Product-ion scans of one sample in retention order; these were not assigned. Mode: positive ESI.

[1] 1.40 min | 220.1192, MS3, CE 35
**+++ (50-100%)** 148.0624, 148.1702, 178.2916
**++ (10-50%)** 90.4343, 123.3815, 178.2615

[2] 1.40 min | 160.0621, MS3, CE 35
**+++ (50-100%)** 160.0620
**+ (0-10%)** 53.6859, 81.0444, 98.0992, 133.0513, 148.1720

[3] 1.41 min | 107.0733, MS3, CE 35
**+++ (50-100%)** 92.0497, 107.0731
**++ (10-50%)** 65.0388
**+ (0-10%)** 79.0545

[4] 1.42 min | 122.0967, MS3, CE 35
**+++ (50-100%)** 107.0732, 122.0966

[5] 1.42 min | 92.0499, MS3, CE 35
**+++ (50-100%)** 65.0389
**++ (10-50%)** 92.0493

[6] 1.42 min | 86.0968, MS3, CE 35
**+++ (50-100%)** 83.2557, 83.7635, 86.0969
**++ (10-50%)** 50.3764, 51.3862, 53.0097, 53.7293, 55.6430, 55.9099, 56.3281, 58.6228, 59.0401, 64.6746, 68.4268, 72.1731, 73.7645, 76.1089, 84.1382

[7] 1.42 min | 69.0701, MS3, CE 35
**+++ (50-100%)** 50.4582, 50.7168, 51.5980, 53.5390, 53.8404, 56.1586, 56.2517, 56.3914, 58.4936, 58.9670, 59.5753, 59.7431, 61.8337, 62.7126, 62.7367, 64.0433, 66.0475, 67.0428

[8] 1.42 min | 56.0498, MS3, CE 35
**+++ (50-100%)** 54.6364

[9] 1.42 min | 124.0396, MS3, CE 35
**+++ (50-100%)** 124.0396
**++ (10-50%)** 78.0341, 80.0498, 96.0446
**+ (0-10%)** 53.0388, 68.0494, 122.0250

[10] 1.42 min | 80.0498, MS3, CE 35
**+++ (50-100%)** 80.0497
**++ (10-50%)** 53.0388
**+ (0-10%)** 77.0383, 78.0345

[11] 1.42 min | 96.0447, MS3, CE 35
**+++ (50-100%)** 96.0445
**++ (10-50%)** 68.0499, 78.0341
**+ (0-10%)** 52.5261, 56.7110, 57.7535

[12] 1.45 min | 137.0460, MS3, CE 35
**+++ (50-100%)** 137.0459
**++ (10-50%)** 94.0401, 110.0350, 119.0354
**+ (0-10%)** 55.0296, 64.6959, 82.0406, 108.3874

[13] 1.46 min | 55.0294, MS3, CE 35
**+++ (50-100%)** 55.0296
**++ (10-50%)** 50.8517, 53.2800

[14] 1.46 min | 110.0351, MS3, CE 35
**+++ (50-100%)** 55.0293
**++ (10-50%)** 82.0402, 110.0350

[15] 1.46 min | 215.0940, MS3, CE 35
**+++ (50-100%)** 200.0707, 215.0938
**++ (10-50%)** 154.0656, 172.0755
**+ (0-10%)** 144.0819, 148.1764, 178.2945, 182.0600

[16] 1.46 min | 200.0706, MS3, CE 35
**+++ (50-100%)** 144.0813, 154.0657, 172.0757, 178.2711
**++ (10-50%)** 79.8908, 89.2443, 117.0574, 130.0661, 148.1913, 182.0593, 200.0709

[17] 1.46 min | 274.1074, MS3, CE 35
**+++ (50-100%)** 215.0948
**++ (10-50%)** 65.1820, 79.7058, 112.5539, 119.1779, 148.1872, 175.4033, 178.2672, 178.2988

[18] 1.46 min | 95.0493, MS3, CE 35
**+++ (50-100%)** 77.0387, 95.0496
**+ (0-10%)** 61.2602, 63.4328, 90.0057, 91.8124

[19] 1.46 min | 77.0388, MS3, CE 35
**+++ (50-100%)** 51.0232
**++ (10-50%)** 77.0392

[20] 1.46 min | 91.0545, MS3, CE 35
**+++ (50-100%)** 65.0388, 91.0542

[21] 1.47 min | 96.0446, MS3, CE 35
**+++ (50-100%)** 96.0446
**++ (10-50%)** 68.0496
**+ (0-10%)** 59.3626, 78.0346

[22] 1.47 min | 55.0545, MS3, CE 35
**+++ (50-100%)** 52.6555, 55.0547

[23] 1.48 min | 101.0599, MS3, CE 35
**+++ (50-100%)** 55.0545
**++ (10-50%)** 59.0494, 80.2199, 93.9735

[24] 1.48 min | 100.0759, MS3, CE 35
**+++ (50-100%)** 56.0497, 100.0758
**++ (10-50%)** 82.0651
**+ (0-10%)** 70.3751, 76.7863, 98.0804

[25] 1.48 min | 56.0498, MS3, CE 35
**+++ (50-100%)** 56.0499

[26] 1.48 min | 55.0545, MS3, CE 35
**+++ (50-100%)** 50.9182, 51.9736, 52.0922

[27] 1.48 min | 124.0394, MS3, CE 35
**+++ (50-100%)** 124.0394
**++ (10-50%)** 78.0341, 80.0497, 96.0449
**+ (0-10%)** 58.3742, 66.2021, 73.9693, 106.0278

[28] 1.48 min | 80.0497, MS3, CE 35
**+++ (50-100%)** 80.0497
**++ (10-50%)** 53.0388
**+ (0-10%)** 51.0234, 55.8762, 78.0333

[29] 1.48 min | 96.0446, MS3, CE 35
**+++ (50-100%)** 96.0444
**++ (10-50%)** 68.0497, 78.0339
**+ (0-10%)** 55.5491

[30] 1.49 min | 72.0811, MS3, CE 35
**+++ (50-100%)** 72.0810
**++ (10-50%)** 55.0545, 56.0498, 57.0576, 70.0654
**+ (0-10%)** 59.6101

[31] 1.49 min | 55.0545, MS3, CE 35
**+++ (50-100%)** 50.1252, 50.3356, 52.3579

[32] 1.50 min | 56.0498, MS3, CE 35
**+++ (50-100%)** 56.0498

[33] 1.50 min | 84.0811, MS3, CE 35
**+++ (50-100%)** 56.0497, 84.0810
**+ (0-10%)** 55.0547, 67.0545, 82.0654

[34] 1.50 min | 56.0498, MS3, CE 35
**+++ (50-100%)** 56.0498
**++ (10-50%)** 51.2259, 51.8220

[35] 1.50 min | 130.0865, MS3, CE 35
**+++ (50-100%)** 72.2633, 79.8849, 84.0812, 84.8293, 104.3144

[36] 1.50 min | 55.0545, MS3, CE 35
**+++ (50-100%)** 54.9267

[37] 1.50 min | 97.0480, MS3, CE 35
**+++ (50-100%)** 97.0481
**++ (10-50%)** 69.0537

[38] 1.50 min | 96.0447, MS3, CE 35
**+++ (50-100%)** 96.0445
**++ (10-50%)** 62.2239, 68.0495, 77.6939

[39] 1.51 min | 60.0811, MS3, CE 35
**+++ (50-100%)** 60.0812

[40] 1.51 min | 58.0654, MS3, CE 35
**+++ (50-100%)** 58.0656
**++ (10-50%)** 51.9717, 52.6212, 54.5855, 54.9694, 55.3359

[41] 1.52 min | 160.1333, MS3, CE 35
**+++ (50-100%)** 69.2667, 84.8599, 148.1839

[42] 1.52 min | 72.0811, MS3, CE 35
**+++ (50-100%)** 55.0545, 57.0576
**++ (10-50%)** 56.0499, 72.0814
**+ (0-10%)** 53.0387

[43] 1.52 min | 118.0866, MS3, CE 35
**+++ (50-100%)** 51.9227, 55.0545, 72.0817

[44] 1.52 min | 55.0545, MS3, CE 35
**+++ (50-100%)** 51.7005, 51.9305, 52.5173, 52.8854

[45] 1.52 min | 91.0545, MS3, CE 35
**+++ (50-100%)** 65.0388, 91.0544

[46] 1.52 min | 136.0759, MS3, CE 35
**+++ (50-100%)** 91.0545
**++ (10-50%)** 136.0755
**+ (0-10%)** 107.0489, 119.0491

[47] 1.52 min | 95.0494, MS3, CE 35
**+++ (50-100%)** 77.0388, 95.0493
**++ (10-50%)** 51.0232
**+ (0-10%)** 65.0391, 67.0544

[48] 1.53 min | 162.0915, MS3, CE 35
**+++ (50-100%)** 117.0708, 145.0651, 162.0912
**++ (10-50%)** 146.0611, 147.0677, 148.1909, 160.0760

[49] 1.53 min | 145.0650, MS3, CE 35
**+++ (50-100%)** 117.0697, 145.0656
**++ (10-50%)** 91.0546, 115.0541, 127.0549
**+ (0-10%)** 56.5691, 59.3301, 69.9311, 70.8994, 136.8828

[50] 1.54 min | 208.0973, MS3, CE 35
**+++ (50-100%)** 129.7978, 135.5976, 148.1738, 178.2828, 208.0953
**++ (10-50%)** 50.9493, 69.9060, 116.0757

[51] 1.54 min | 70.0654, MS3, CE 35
**+++ (50-100%)** 70.0654
**+ (0-10%)** 64.5862

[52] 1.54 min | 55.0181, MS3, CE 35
**+++ (50-100%)** 51.3722

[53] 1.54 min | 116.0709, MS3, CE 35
**+++ (50-100%)** 68.9251, 94.1226

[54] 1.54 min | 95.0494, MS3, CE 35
**+++ (50-100%)** 77.0388, 95.0492
**+ (0-10%)** 51.0231, 67.0546

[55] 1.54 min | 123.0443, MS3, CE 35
**+++ (50-100%)** 95.0492
**++ (10-50%)** 64.2368, 77.0388

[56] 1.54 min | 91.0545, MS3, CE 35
**+++ (50-100%)** 91.0547
**++ (10-50%)** 51.8092, 65.0391

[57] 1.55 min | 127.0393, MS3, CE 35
**+++ (50-100%)** 127.0389
**++ (10-50%)** 53.0389
**+ (0-10%)** 55.0180, 81.0339, 109.0292, 110.4375

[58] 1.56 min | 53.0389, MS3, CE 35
**+++ (50-100%)** 51.0232, 53.0389

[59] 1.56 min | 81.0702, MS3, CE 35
**+++ (50-100%)** 53.0387, 79.0545
**++ (10-50%)** 76.2639, 81.0702

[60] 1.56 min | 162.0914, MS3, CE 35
**+++ (50-100%)** 162.0912
**++ (10-50%)** 71.1997, 78.6380, 106.0651, 134.0969, 137.9691, 148.1758

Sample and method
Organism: Homo sapiens
Instrument: Thermo Fusion Tribrid Orbitrap
Study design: Untargeted metabolomics of human feces was used to find candidate activators of the aryl hydrocarbon receptor produced by gut microbiota. Feces came from people at risk for cardiovascular disease in a crossover feeding trial with defined diets.
Extract: 80% methanol with 0.1% formic acid
Material: feces
Sample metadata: treatment: defined diet; chromatography: Reversed phase; BEH C18 column (2.1 × 100 mm, 1.7 µm particle size; )
Study: Global profiling for human feces
Repository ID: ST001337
